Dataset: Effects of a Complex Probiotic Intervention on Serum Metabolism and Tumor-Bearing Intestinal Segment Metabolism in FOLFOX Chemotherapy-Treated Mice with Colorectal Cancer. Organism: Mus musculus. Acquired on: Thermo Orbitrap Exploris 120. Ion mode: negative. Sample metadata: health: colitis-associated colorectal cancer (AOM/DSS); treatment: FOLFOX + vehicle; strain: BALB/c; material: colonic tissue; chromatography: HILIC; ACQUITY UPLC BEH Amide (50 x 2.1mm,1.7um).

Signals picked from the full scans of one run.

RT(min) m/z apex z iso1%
3.32 127.001 2.5e6 - -
3.32 334.048 2.4e6 - -
3.32 416.051 2.0e6 - -
3.32 820.999 2.0e6 1 20
3.32 680.955 1.8e6 1 16
3.32 627.973 1.7e6 - -
3.33 305.021 7.9e7 1 9
3.33 387.024 7.4e7 1 12
3.33 223.019 5.2e7 1 6
3.33 88.040 3.9e7 1 3
3.33 469.027 3.5e7 1 14
3.33 212.064 2.9e7 1 6
3.33 130.062 1.8e7 1 4
3.33 142.020 1.7e7 1 18
3.33 551.030 1.4e7 1 16
3.33 376.070 1.0e7 1 10
3.33 458.072 8.6e6 1 12
3.33 294.067 7.4e6 1 9
3.33 283.112 7.2e6 - -
3.33 633.033 6.3e6 1 18
3.33 540.075 4.9e6 1 19
3.33 215.039 3.8e6 - -
3.33 622.078 3.2e6 1 16
3.33 143.991 3.2e6 - -
3.33 728.042 2.5e6 1 18
3.33 646.039 2.3e6 1 15
3.33 480.054 2.2e6 1 12
3.33 316.049 2.1e6 - -
3.33 715.035 2.1e6 1 30
3.33 704.081 1.8e6 - -
3.34 200.053 3.3e6 - -
3.34 263.096 3.3e6 - -
3.34 398.051 2.0e6 1 12
3.35 118.050 3.7e7 1 4
3.35 203.028 3.2e6 - -
3.35 195.050 2.4e6 - -
3.35 74.024 2.2e6 - -
3.35 172.957 1.8e6 - -
3.40 129.019 3.1e6 1 6
3.40 328.983 2.3e6 1 9
3.40 246.980 2.2e6 1 6
3.40 450.978 1.7e6 1 12
3.40 532.981 1.6e6 - -
3.43 165.019 1.2e7 1 8
3.46 74.024 3.8e6 - -
3.50 145.014 3.9e6 1 5
3.50 150.030 2.1e6 - -
3.51 146.965 7.2e6 - -
3.54 145.061 4.2e7 1 6
3.54 230.038 1.0e7 1 6
3.54 313.112 1.0e7 1 10
3.54 227.064 5.9e6 1 8
3.54 167.043 2.4e6 1 5
3.54 249.046 2.3e6 1 8
3.54 391.070 1.9e6 1 14
3.54 395.114 1.8e6 1 14
3.54 309.067 1.8e6 1 11
3.57 115.003 3.4e7 1 4
3.57 104.035 5.8e6 - -
3.57 71.014 5.2e6 - -
3.57 272.085 1.6e6 1 9
3.63 121.044 1.5e7 1 4
3.64 117.019 4.0e7 1 4
3.64 73.029 2.7e6 1 3
3.65 103.003 4.3e6 1 3
3.67 242.051 8.0e6 1 7
3.67 193.035 3.1e6 1 7
3.67 188.056 1.9e6 - -
3.68 239.076 2.9e7 1 9
3.68 179.055 2.7e7 1 6
3.68 145.061 1.0e7 - -
3.68 325.124 3.5e6 1 11
3.68 161.045 2.8e6 1 7
3.68 284.098 2.5e6 1 10
3.68 131.046 1.9e6 1 5
3.70 316.115 1.0e7 1 11
3.70 242.079 4.7e6 1 7
3.71 174.040 1.5e7 1 6
3.71 174.088 4.4e6 1 6
3.71 256.090 1.7e6 - -
3.72 147.029 3.8e6 1 6
3.74 146.045 7.0e7 1 6
3.74 152.059 4.1e7 - -
3.74 214.048 1.1e7 1 5
3.74 321.093 8.6e6 1 6
3.74 315.080 7.5e6 1 11
3.74 343.075 3.9e6 1 5
3.74 337.061 3.4e6 1 11
3.74 383.082 2.5e6 1 10
3.74 128.035 2.4e6 1 4
3.74 327.107 2.4e6 - -
3.74 261.072 1.7e6 - -
3.74 151.056 1.7e6 - -
3.74 102.056 1.7e6 1 4
3.76 168.027 2.4e6 1 6
3.76 133.014 1.7e6 - -
3.77 231.022 2.9e6 1 6
3.77 237.036 1.8e6 - -
3.78 250.030 1.8e6 1 9
3.82 132.030 6.7e6 1 3
